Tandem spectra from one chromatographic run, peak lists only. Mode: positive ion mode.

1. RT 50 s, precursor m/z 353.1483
mz = [112.992,115.008,130.977,131.003,133.018,137.020,147.035,149.012,151.028,157.085,165.045,169.039,171.034,172.037,173.049,179.002,189.044,190.047,191.059,192.060,207.053,209.070,210.077,219.055,220.060,237.066,305.123,307.142]
i = [8,13,3,10,14,3,3,5,18,11,5,5,12,2,33,2,20,4,63,4,21,59,3,100,7,64,2,5]

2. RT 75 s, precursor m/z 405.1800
mz = [125.097,127.005,143.106,155.038,159.032,173.051,181.055,183.097,199.064,200.068,217.076,218.077,219.072,221.063,227.061,228.062,235.085,245.070,246.075,249.022,263.081,264.087,315.117,341.165,359.181]
i = [2,3,5,3,3,4,30,2,60,7,100,10,4,3,21,3,24,90,11,2,29,2,2,5,2]

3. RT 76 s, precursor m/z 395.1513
mz = [143.107,165.046,181.055,182.059,183.099,189.020,191.054,195.031,199.065,200.069,217.029,217.075,218.079,219.080,235.040,235.085,236.041,236.089,237.039,251.015,253.051,254.014,254.051,255.050,323.153,341.165,342.162]
i = [4,2,23,3,9,2,5,2,64,4,4,100,6,2,16,21,3,2,5,3,21,2,4,6,3,12,3]

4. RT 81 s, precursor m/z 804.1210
mz = [181.082,183.100,184.105,185.105,644.009]
i = [11,100,11,2,6]

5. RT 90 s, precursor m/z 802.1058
mz = [179.070,181.083,182.087,183.100,644.011]
i = [2,100,14,32,10]

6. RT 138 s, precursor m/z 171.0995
mz = [68.998,84.958,88.014,90.903,104.010,109.030,109.066,110.035,111.008,111.081,112.013,122.020,126.033,127.035,132.004,141.055,142.058,154.027]
i = [20,6,5,12,6,8,6,9,100,8,12,9,49,10,8,40,5,6]

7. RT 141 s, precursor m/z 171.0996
mz = [65.039,69.000,84.958,90.905,91.057,93.035,95.048,108.021,109.028,109.069,110.034,111.009,111.041,112.013,113.014,122.022,126.031,131.929,141.054,142.060,151.044]
i = [13,13,15,18,6,11,9,6,10,6,9,100,6,6,5,9,13,6,26,6,11]

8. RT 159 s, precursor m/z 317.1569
mz = [81.072,83.087,84.082,95.050,102.092,103.098,115.038,123.117,128.110,131.003,157.016,167.068,169.015,170.059,182.057,188.040,189.028,189.055,197.079,199.065,209.080,217.071,243.055,259.114,260.117,261.068,263.092,317.158]
i = [5,3,4,4,58,4,6,22,5,3,3,4,3,5,4,3,3,3,5,3,3,3,10,100,17,7,3,19]

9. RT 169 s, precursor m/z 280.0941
mz = [65.041,92.051,93.056,95.061,107.061,108.045,109.049,110.061,122.072,123.079,124.088,125.073,125.090,156.012,157.015,186.034,187.036,204.044,205.047,206.041,213.114,214.116,280.094]
i = [2,26,3,5,2,61,4,3,9,4,100,3,9,49,4,31,3,54,4,3,21,3,2]

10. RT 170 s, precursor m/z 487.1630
mz = [209.079,210.081,226.027,301.073,302.076,303.070]
i = [46,5,3,100,18,6]

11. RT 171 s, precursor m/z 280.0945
mz = [65.041,92.051,93.056,95.062,107.061,108.045,109.048,110.061,122.072,123.079,124.088,125.074,125.090,156.012,157.014,158.008,186.034,187.036,204.044,205.046,206.040,213.114,214.117]
i = [2,29,3,5,3,64,5,3,9,4,100,3,7,46,3,2,31,3,50,4,3,21,3]

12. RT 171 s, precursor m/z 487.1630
mz = [209.079,210.083,211.093,226.026,301.073,302.074,303.069,371.069]
i = [23,3,7,4,100,13,5,2]

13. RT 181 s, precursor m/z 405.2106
mz = [167.071,347.168,348.171,349.173,405.211]
i = [2,100,20,3,47]

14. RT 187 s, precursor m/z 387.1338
mz = [139.006,157.018,171.035,175.031,177.020,189.046,193.042,195.033,211.004,213.044,214.046,231.054,232.058,233.068,247.027,249.064,250.069,259.089,267.070,385.181,385.218,387.134]
i = [4,3,4,3,2,3,2,29,2,58,4,100,7,2,8,76,10,2,3,3,16,4]

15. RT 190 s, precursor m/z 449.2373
mz = [167.069,181.051,199.065,207.100,213.045,215.035,217.076,219.061,221.079,231.056,235.086,249.067,250.067,253.039,265.145,267.119,267.157,268.158,277.106,279.118,281.140,289.070,305.090,391.195,392.199,393.199,447.193,449.237]
i = [4,5,11,9,8,4,9,2,2,15,11,14,2,3,8,4,29,5,6,3,4,5,3,100,17,6,4,73]

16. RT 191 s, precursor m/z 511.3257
mz = [235.086,265.142,267.157,268.162]
i = [2,21,100,14]

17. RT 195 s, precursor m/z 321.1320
mz = [97.104,132.963,134.105,145.050,149.098,155.075,158.063,163.076,165.093,179.004,181.053,195.101,217.075,225.080,235.060,237.085,239.058,245.109,257.078,265.106,286.180,301.153,302.136,304.191,305.054,305.138,319.117,321.132]
i = [5,4,5,4,4,4,4,5,5,8,6,4,6,4,5,4,4,5,5,4,4,5,4,8,5,25,7,100]

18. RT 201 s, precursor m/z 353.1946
mz = [107.088,123.048,149.104,151.053,153.090,160.032,164.082,165.092,167.071,189.126,227.033,229.079,235.087,241.090,248.130,249.113,250.110,265.140,290.176,293.140,305.139,333.167,335.179,337.168,351.178,353.194]
i = [4,3,3,3,4,3,4,4,3,3,3,3,3,3,4,3,3,3,3,6,3,10,4,6,100,57]

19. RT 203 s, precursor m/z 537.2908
mz = [181.052,182.053,205.076,217.076,243.027,265.143,267.159,275.090,277.102,277.145,279.121,281.104,281.141,283.156,291.123,291.160,293.136,295.157,297.169,307.152,309.141,309.172,323.147,331.154,479.250,480.252,535.144,537.290]
i = [47,6,5,5,5,7,25,5,11,6,12,5,6,10,21,5,37,11,12,19,5,6,17,7,93,19,7,100]

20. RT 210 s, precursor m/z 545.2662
mz = [227.060,245.072,263.082,267.159,285.133,286.136,301.098,302.101,319.108,320.113,545.267]
i = [3,7,8,8,100,11,18,3,26,4,7]

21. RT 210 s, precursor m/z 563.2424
mz = [227.061,245.072,261.044,263.082,264.087,267.159,281.091,285.132,301.099,302.101,305.137,317.071,319.108,320.112,321.122,563.241]
i = [9,18,2,22,2,7,2,3,57,6,5,2,100,13,3,6]

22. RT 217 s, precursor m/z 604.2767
mz = [227.061,228.065,245.072,246.076,263.082,264.086,281.093,415.167,416.170,417.171,433.177]
i = [19,2,35,4,56,6,4,100,18,4,5]

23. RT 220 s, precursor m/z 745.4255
mz = [89.061,133.086,309.167,315.117,353.196,363.182,365.197,367.205,369.160,387.169,401.131,415.107,449.218,501.213,502.223,517.171,518.143,519.147,553.152,555.158,664.044,745.425]
i = [1,1,1,1,1,1,1,1,1,1,1,1,1,6,2,1,1,1,1,1,1,100]

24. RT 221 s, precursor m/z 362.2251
mz = [80.058,89.062,99.045,105.074,107.048,109.066,109.104,121.034,127.076,133.090,135.082,137.095,145.105,161.099,165.093,172.133,181.051,203.108,205.119,207.099,227.061,233.067,245.069,263.080,307.151,345.182,347.188,362.228]
i = [35,84,38,30,28,45,35,26,26,54,34,29,28,28,36,47,34,29,25,25,74,27,100,77,39,35,38,61]

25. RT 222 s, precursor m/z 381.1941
mz = [95.052,101.059,145.105,164.086,167.070,173.135,183.099,211.098,219.154,225.113,227.061,237.166,239.090,245.074,251.127,257.109,265.107,265.143,267.117,277.096,321.221,363.141,363.179,365.195,365.247,379.175,379.211,381.194]
i = [5,4,7,4,7,5,5,7,4,6,6,5,6,5,4,6,8,5,5,5,11,4,12,14,12,32,54,100]

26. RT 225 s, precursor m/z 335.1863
mz = [105.036,145.020,149.063,160.993,161.997,163.028,167.076,179.004,181.040,197.014,207.058,215.024,216.027,225.068,230.072,231.075,249.045,250.050,251.129,267.056,285.067,286.072,300.198,317.172,318.208,319.211,333.169,335.186]
i = [71,18,19,32,6,23,4,30,10,37,20,32,5,12,96,6,27,4,12,44,40,4,7,6,17,7,6,100]

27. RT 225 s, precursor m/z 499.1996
mz = [160.993,163.032,179.003,180.008,197.015,198.018,215.026,216.029,233.082,249.047,250.050,261.045,267.058,268.061,285.067,286.071,287.020,287.063,289.105,291.123,291.160,293.141,303.034,304.036,305.032,305.072,306.035,499.201]
i = [22,8,27,9,37,11,37,13,36,23,8,30,83,23,100,27,16,12,10,26,12,9,13,10,45,11,10,26]

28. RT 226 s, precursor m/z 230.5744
mz = [77.041,95.051,100.993,105.036,106.039,117.004,119.004,145.020,147.986,149.062,150.066,160.994,161.997,163.030,165.996,179.004,180.008,181.042,184.007,197.015,198.018,202.018,215.026,216.029]
i = [9,4,5,100,11,3,3,8,7,41,8,52,5,7,9,60,6,3,10,69,7,5,68,7]

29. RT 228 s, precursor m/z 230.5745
mz = [77.041,95.052,100.993,105.036,106.039,117.004,119.004,145.020,147.986,149.062,150.066,160.994,161.996,163.030,165.996,179.004,180.008,181.040,184.007,197.015,198.018,202.018,215.026,216.029]
i = [7,5,4,100,10,4,3,6,6,35,7,49,4,7,9,56,4,2,9,68,6,5,63,7]

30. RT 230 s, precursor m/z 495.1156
mz = [151.041,160.994,163.030,179.004,181.046,197.015,198.017,215.026,216.029,233.036,245.049,249.047,250.052,267.058,268.061,283.155,285.024,285.068,286.029,286.072,287.020,287.073,289.145,303.034,304.039,305.032,311.084,459.137]
i = [3,21,5,29,3,36,3,40,4,4,2,33,4,95,10,3,20,100,3,14,7,2,4,50,7,16,4,3]

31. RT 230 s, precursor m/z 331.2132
mz = [77.041,105.036,106.038,145.020,149.062,160.994,163.031,179.004,181.042,197.015,207.057,215.026,225.068,230.074,249.046,267.057,285.066,329.197,331.213]
i = [1,11,1,2,3,3,2,4,1,5,1,6,1,6,2,3,4,6,100]

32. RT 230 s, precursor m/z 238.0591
mz = [77.039,81.035,95.049,105.036,106.039,107.088,108.976,126.987,128.965,132.976,149.063,150.064,150.988,160.993,164.968,177.002,179.005,181.040,182.976,194.977,195.010,197.016,200.988,204.970,212.987,215.026,220.992,230.998]
i = [8,9,4,100,9,3,3,4,6,6,28,3,3,5,3,3,9,3,3,6,2,16,6,4,18,7,9,3]

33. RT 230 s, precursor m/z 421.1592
mz = [105.036,149.062,150.065,211.067,211.099,229.078,247.088]
i = [23,100,10,3,9,6,8]

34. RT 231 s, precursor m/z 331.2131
mz = [77.042,105.036,145.020,149.063,160.994,163.030,179.004,181.041,197.015,207.058,215.026,230.074,249.048,267.057,285.069,329.198,331.213]
i = [1,9,1,1,3,2,3,1,4,1,4,4,1,2,2,11,100]

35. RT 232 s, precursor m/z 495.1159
mz = [160.993,179.005,197.015,215.025,239.098,245.049,249.047,257.110,265.079,267.057,267.124,268.062,273.104,275.120,283.089,284.093,285.025,285.068,286.074,289.145,301.099,302.103,303.034,304.036,305.032,319.110,320.115,493.181]
i = [10,14,20,23,3,3,16,4,4,46,5,6,4,3,41,6,10,48,7,4,100,9,24,5,9,28,5,3]

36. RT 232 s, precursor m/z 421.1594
mz = [105.035,106.039,149.062,150.065,211.066,211.099,229.078,247.088,421.158]
i = [23,2,100,10,4,9,9,14,3]

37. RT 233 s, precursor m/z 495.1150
mz = [160.993,163.030,179.004,197.015,198.018,215.026,233.079,245.072,249.046,250.051,263.082,267.057,268.061,283.089,283.156,285.024,285.068,286.071,287.020,289.143,301.099,302.103,303.034,304.036,305.030,311.085,319.110,493.280]
i = [22,6,22,38,5,42,5,8,31,5,11,100,13,22,8,20,100,15,6,5,62,9,49,5,13,6,15,5]

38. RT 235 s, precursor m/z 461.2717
mz = [89.062,105.036,133.086,149.062,177.116,197.014,215.028,229.078,233.081,234.085,235.088,245.108,247.095,249.048,249.113,249.149,250.154,251.129,251.164,253.144,267.058,285.067,289.099]
i = [4,3,6,2,3,2,2,3,100,12,4,3,2,3,3,30,5,3,7,6,2,2,2]

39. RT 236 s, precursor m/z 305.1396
mz = [81.072,97.065,105.037,111.045,119.089,132.081,135.118,149.061,163.115,174.129,179.005,181.126,191.089,191.112,197.015,200.092,215.026,217.076,247.090,267.060,271.156,272.204,285.067,288.201,290.216,302.217,303.219,305.139]
i = [3,3,9,5,2,4,3,3,5,3,11,5,2,3,6,2,7,2,3,2,6,11,2,3,12,6,20,100]

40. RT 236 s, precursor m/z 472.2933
mz = [73.032,80.058,87.046,89.062,102.070,124.081,133.088,146.096,149.061,153.093,155.102,177.113,197.014,231.065,233.079,234.088,261.114,262.119,263.091,263.130,265.111,265.145,267.055,285.070,313.059,453.213,469.276,470.276]
i = [9,13,11,51,13,8,66,9,12,6,8,17,10,7,100,19,22,7,15,40,8,67,7,11,9,7,19,9]

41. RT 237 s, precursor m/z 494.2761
mz = [89.062,133.087,144.080,160.993,163.032,177.114,179.004,197.015,215.024,233.081,249.046,267.058,268.060,281.175,282.183,283.087,283.152,285.024,285.068,286.073,301.101,303.034,305.031,311.090,491.267,491.768,492.272,494.276]
i = [11,6,4,6,5,5,14,14,18,10,13,40,4,6,4,6,7,13,46,6,6,21,4,5,14,8,6,100]

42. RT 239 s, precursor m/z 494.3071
mz = [73.031,89.063,102.068,124.082,133.088,160.993,177.117,179.003,181.048,197.016,215.025,233.080,249.047,267.058,268.062,277.111,283.154,285.025,285.069,286.074,301.097,303.035,305.033,311.085,459.135,491.230,491.267,492.271]
i = [6,32,8,6,38,13,7,28,10,34,25,35,32,87,6,10,9,13,100,10,9,39,14,12,5,6,6,7]

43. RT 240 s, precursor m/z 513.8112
mz = [89.062,131.074,133.088,144.079,177.116,221.140,233.080,234.082,238.997,249.043,267.057,271.052,277.109,283.034,285.070,300.996,301.088,302.153,303.126,305.139,306.143,307.119,307.156,307.189,319.102,491.269,491.773,511.288]
i = [14,5,27,5,21,7,39,5,5,5,6,5,13,6,9,6,8,5,29,100,11,9,10,6,5,6,6,8]

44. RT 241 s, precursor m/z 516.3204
mz = [73.032,73.067,80.056,87.047,89.062,102.071,103.041,111.081,124.082,133.089,153.098,155.104,177.115,179.003,215.025,233.080,267.060,277.102,285.071,291.088,303.124,305.140,306.143,307.155,309.139,513.276,513.785,514.282]
i = [3,2,2,3,26,8,3,2,7,22,3,3,10,3,4,20,3,5,2,6,7,100,22,8,5,4,2,3]

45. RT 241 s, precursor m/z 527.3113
mz = [87.046,89.062,102.069,124.081,133.088,134.091,144.079,147.120,155.100,165.091,166.092,177.115,181.057,188.100,199.099,221.140,233.081,247.107,277.112,302.078,305.140,317.093,317.137,319.155,321.135,321.176,435.229,525.300]
i = [11,69,13,12,100,7,19,5,8,5,8,44,5,6,5,11,11,6,7,5,11,6,8,17,5,8,5,11]

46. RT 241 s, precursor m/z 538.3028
mz = [89.062,133.088,144.078,166.092,177.115,181.045,197.014,218.096,233.081,249.147,251.085,267.062,267.159,277.098,281.174,285.067,295.155,311.078,325.127,325.169,331.120,331.150,333.068,513.772,535.294,535.795,536.296,538.303]
i = [4,8,4,2,4,1,1,1,1,1,1,1,1,2,1,2,1,1,2,1,1,1,2,1,9,7,3,100]

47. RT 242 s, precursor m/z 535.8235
mz = [89.062,133.089,144.080,166.094,175.099,177.114,179.014,221.143,233.081,234.084,249.117,249.151,259.083,277.104,285.064,295.161,307.163,309.165,311.088,323.156,323.194,325.130,325.167,327.180,333.068,347.172,533.292,534.288]
i = [86,100,29,28,17,59,13,18,30,15,15,13,18,66,15,18,15,17,18,24,20,61,35,15,45,23,29,15]

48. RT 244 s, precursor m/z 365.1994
mz = [105.035,109.103,119.088,133.105,145.105,147.080,161.101,163.075,165.095,205.080,209.125,215.029,247.110,251.129,259.089,293.159,303.164,305.139,347.146,347.187,347.241,348.187,349.203,350.216,363.146,363.183,363.215,365.198]
i = [6,7,5,5,4,4,6,4,9,5,5,5,5,8,4,8,5,4,5,14,13,4,23,5,5,42,16,100]

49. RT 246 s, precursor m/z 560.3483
mz = [73.032,80.057,87.047,89.062,102.070,124.083,133.089,135.098,137.062,149.061,155.102,177.116,207.104,233.082,277.097,289.108,335.188,347.151,347.188,349.168,349.202,350.168,351.138,351.185,351.216,353.199,557.310,557.810]
i = [16,7,14,90,27,35,100,7,9,7,13,21,6,29,7,14,8,9,8,75,34,12,6,27,18,8,8,12]

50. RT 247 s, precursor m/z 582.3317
mz = [89.063,133.088,134.092,139.077,144.079,166.092,175.097,177.116,188.109,233.080,247.093,261.103,284.144,289.107,291.163,310.171,321.131,333.176,369.230,373.166,373.208,375.188,409.131,558.021,579.323,579.821,580.322,582.330]
i = [3,7,1,1,2,2,1,3,1,2,1,1,1,1,1,1,1,1,1,1,1,2,1,3,8,4,4,100]

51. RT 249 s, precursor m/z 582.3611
mz = [80.058,87.046,89.062,102.069,111.078,117.095,124.083,131.071,133.088,146.096,155.102,177.114,233.082,245.072,263.083,285.110,307.127,335.188,353.156,369.226,373.168,373.204,375.190,393.101,558.021,579.351,579.823,580.329]
i = [20,8,90,43,11,8,26,9,100,15,17,19,10,9,12,13,8,11,8,8,15,10,10,9,13,16,11,8]

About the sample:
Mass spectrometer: maXis
Study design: Test of swab sampling for the International Space Station project. Swabs were loaded at different dose levels and compared with transfer controls, plate blanks and pooled QC samples.
Material: swab
Study: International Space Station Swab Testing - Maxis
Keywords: International Space Station, ISS, Swabs, Test
